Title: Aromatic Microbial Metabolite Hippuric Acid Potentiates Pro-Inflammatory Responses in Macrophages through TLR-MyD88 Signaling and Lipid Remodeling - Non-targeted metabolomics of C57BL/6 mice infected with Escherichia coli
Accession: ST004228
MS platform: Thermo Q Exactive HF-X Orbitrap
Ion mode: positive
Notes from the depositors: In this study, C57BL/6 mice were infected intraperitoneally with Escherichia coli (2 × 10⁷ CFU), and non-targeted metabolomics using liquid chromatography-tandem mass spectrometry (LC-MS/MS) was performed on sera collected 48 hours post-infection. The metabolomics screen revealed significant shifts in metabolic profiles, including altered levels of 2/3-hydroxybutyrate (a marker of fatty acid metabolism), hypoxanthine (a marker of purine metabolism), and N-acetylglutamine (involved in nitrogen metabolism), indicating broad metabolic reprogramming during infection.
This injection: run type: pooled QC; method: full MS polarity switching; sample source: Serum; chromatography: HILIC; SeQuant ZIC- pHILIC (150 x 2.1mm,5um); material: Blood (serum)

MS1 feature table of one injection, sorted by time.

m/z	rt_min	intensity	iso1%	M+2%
213.1491	1.49	7.3e5	-	-
295.1911	1.49	5.1e5	-	-
334.0994	1.49	4.6e5	-	-
485.2504	1.49	4.6e5	-	-
281.1389	1.49	4.5e5	-	-
267.1234	1.49	4.0e5	-	-
265.2168	1.49	3.9e5	-	-
233.1543	1.49	3.9e5	-	-
360.2022	1.49	3.9e5	-	-
363.2171	1.51	9.3e5	-	-
404.2077	1.51	8.4e5	-	-
225.1491	1.51	7.1e5	-	-
393.2521	1.51	5.7e5	-	-
603.2939	1.51	5.1e5	-	-
311.1860	1.51	4.8e5	-	-
143.1071	1.51	4.7e5	-	-
341.1965	1.51	4.5e5	-	-
356.2883	1.51	4.0e5	-	-
167.1436	1.51	3.9e5	-	-
200.1287	1.51	3.7e5	-	-
325.2015	1.51	3.5e5	-	-
293.1755	1.51	3.4e5	-	-
283.0310	1.52	1.5e6	-	-
123.1172	1.52	1.5e6	-	-
107.0859	1.52	1.3e6	-	-
125.0965	1.52	8.1e5	-	-
209.1178	1.52	7.9e5	-	-
135.0808	1.52	7.6e5	-	-
324.0576	1.52	6.9e5	-	-
318.1919	1.52	5.4e5	-	-
336.0789	1.52	4.9e5	-	-
193.1594	1.52	3.8e5	-	-
191.1800	1.52	3.4e5	-	-
305.2396	1.52	3.3e5	-	-
290.1967	1.52	3.1e5	-	-
191.1647	1.54	8.3e5	-	-
357.3006	1.54	6.5e5	-	-
188.1287	1.54	5.4e5	-	-
253.1803	1.54	5.2e5	-	-
177.1279	1.54	5.1e5	-	-
197.1542	1.54	5.0e5	-	-
211.1698	1.54	4.6e5	-	-
151.0758	1.54	3.3e5	-	-
121.1016	1.56	2.0e6	-	-
153.0914	1.56	1.3e6	-	-
149.0602	1.56	1.1e6	-	-
337.2743	1.56	9.8e5	-	-
226.1807	1.56	8.7e5	-	-
484.2316	1.56	7.3e5	-	-
209.1542	1.56	7.3e5	-	-
244.1912	1.56	7.2e5	-	-
121.0652	1.56	7.1e5	-	-
246.1706	1.56	6.4e5	-	-
221.1179	1.56	6.4e5	-	-
282.2799	1.56	5.4e5	-	-
235.1335	1.56	5.4e5	-	-
274.1655	1.56	5.3e5	-	-
339.2900	1.56	5.2e5	-	-
227.0228	1.56	5.1e5	-	-
95.0495	1.56	4.0e5	-	-
271.1546	1.56	4.0e5	-	-
297.1703	1.56	3.8e5	-	-
95.0859	1.58	2.4e6	-	-
228.1964	1.58	1.4e6	-	-
139.0758	1.58	1.0e6	-	-
113.0600	1.58	9.3e5	-	-
243.1022	1.58	8.4e5	-	-
197.1178	1.58	7.4e5	-	-
239.1284	1.58	6.2e5	-	-
241.1440	1.58	5.4e5	-	-
267.1597	1.58	5.2e5	-	-
213.1126	1.58	4.9e5	-	-
269.1754	1.58	4.4e5	-	-
251.1648	1.58	3.9e5	-	-
109.1016	1.60	2.8e6	-	-
99.0444	1.60	1.3e6	-	-
399.1770	1.60	7.9e5	-	-
284.2954	1.60	7.4e5	-	-
225.1127	1.60	6.3e5	-	-
127.1121	1.60	5.1e5	-	-
271.1784	1.60	4.9e5	-	-
105.0339	1.60	3.0e5	-	-
97.0651	1.62	3.2e6	-	-
109.0651	1.62	1.2e6	-	-
125.0601	1.62	6.7e5	-	-
251.1284	1.62	5.9e5	-	-
223.1335	1.62	5.6e5	-	-
111.0444	1.62	4.8e5	-	-
255.1233	1.62	3.8e5	-	-
90.0917	1.62	3.2e5	-	-
283.1546	1.62	3.0e5	-	-
169.0864	1.64	2.2e6	-	-
115.0757	1.64	1.7e6	-	-
181.1228	1.64	1.3e6	-	-
101.0600	1.64	1.2e6	-	-
211.1334	1.64	1.1e6	-	-
250.1807	1.64	6.5e5	-	-
336.2022	1.64	4.2e5	-	-
278.1522	1.64	3.5e5	-	-
432.2389	1.64	3.2e5	-	-
246.1342	1.64	2.9e5	-	-
111.0808	1.66	1.8e6	-	-
485.3596	1.66	1.8e6	29	-
195.1385	1.66	1.1e6	-	-
99.0807	1.66	7.5e5	-	-
171.1020	1.66	7.0e5	-	-
195.1022	1.66	6.8e5	-	-
260.1499	1.66	6.5e5	-	-
183.1385	1.66	6.4e5	-	-
185.1178	1.66	6.1e5	-	-
129.0914	1.66	4.6e5	-	-
306.1917	1.66	4.4e5	-	-
199.1335	1.66	4.0e5	-	-
285.1702	1.66	3.4e5	-	-
376.2338	1.66	3.0e5	-	-
137.0965	1.67	1.4e6	-	-
155.1070	1.67	1.2e6	-	-
262.1654	1.67	1.1e6	-	-
362.7596	1.67	1.1e6	-	-
701.5607	1.67	1.0e6	38	-
268.1913	1.67	1.0e6	-	-
227.1283	1.67	1.0e6	-	-
139.1122	1.67	9.6e5	-	-
531.3110	1.67	9.1e5	-	-
165.0915	1.67	8.7e5	-	-
169.1228	1.67	8.0e5	-	-
290.1603	1.67	5.7e5	-	-
85.0651	1.67	5.3e5	-	-
195.0885	1.67	4.9e5	-	-
232.1549	1.67	4.7e5	-	-
157.0864	1.67	4.5e5	-	-
155.0707	1.67	4.3e5	-	-
113.0964	1.67	3.7e5	-	-
703.5764	1.69	2.6e6	43	-
481.2822	1.69	1.9e6	-	-
188.1650	1.69	1.8e6	-	-
374.3635	1.69	1.4e6	-	-
141.0914	1.69	1.3e6	-	-
265.1966	1.69	1.1e6	-	-
192.1155	1.69	1.1e6	-	-
184.0610	1.69	8.9e5	-	-
151.1122	1.69	8.1e5	-	-
360.2387	1.69	7.9e5	-	-
269.1389	1.69	5.3e5	-	-
621.3044	1.69	4.2e5	-	-
274.2019	1.69	2.9e5	-	-
278.1862	1.71	5.4e6	36	-
317.2159	1.71	2.7e6	-	-
298.1147	1.71	2.5e6	-	-
357.2793	1.71	1.1e6	-	-
260.1862	1.71	9.4e5	-	-
410.3272	1.71	7.9e5	-	-
127.0757	1.71	6.4e5	-	-
304.1761	1.71	4.6e5	-	-
218.1392	1.71	4.3e5	-	-
330.3371	1.71	3.9e5	-	-
73.0650	1.73	3.2e6	-	-
55.2594	1.73	2.5e6	-	-
215.1284	1.73	9.2e5	-	-
572.3725	1.73	6.2e5	-	-
59.0495	1.73	5.8e5	-	-
292.1760	1.73	5.3e5	-	-
324.2022	1.73	4.1e5	-	-
276.1812	1.73	3.2e5	-	-
58.0384	1.75	3.4e6	-	-
500.2779	1.75	1.1e6	-	-
278.1604	1.75	7.6e5	-	-
130.0655	1.75	6.8e5	-	-
514.2846	1.75	6.5e5	-	-
524.4681	1.75	4.6e5	-	-
426.3585	1.77	5.8e6	37	-
462.2682	1.77	4.5e6	34	-
498.2893	1.77	3.0e6	31	-
516.3003	1.77	2.5e6	41	-
166.1442	1.77	2.4e6	-	-
183.1021	1.77	1.4e6	-	-
346.2230	1.77	1.4e6	-	-
555.3650	1.77	1.2e6	-	-
156.1119	1.77	1.1e6	-	-
522.3770	1.77	8.9e5	-	-
428.3742	1.77	8.8e5	-	-
590.3828	1.77	8.4e5	-	-
124.9998	1.77	8.4e5	-	-
229.1441	1.77	5.7e5	-	-
131.0706	1.77	5.1e5	-	-
520.2994	1.77	4.3e5	-	-
136.1053	1.77	4.2e5	-	-
149.1176	1.79	5.2e6	9	-
63.1478	1.79	2.7e6	-	-
480.3094	1.79	2.5e6	-	-
63.1483	1.79	2.3e6	-	-
58.3744	1.79	1.9e6	-	-
538.3879	1.79	1.8e6	35	-
524.3906	1.79	1.7e6	-	-
536.3722	1.79	1.3e6	-	-
98.9845	1.79	1.2e6	-	-
142.0834	1.79	9.2e5	-	-
266.1604	1.79	7.6e5	-	-
552.4037	1.79	7.5e5	-	-
361.2744	1.79	7.4e5	-	-
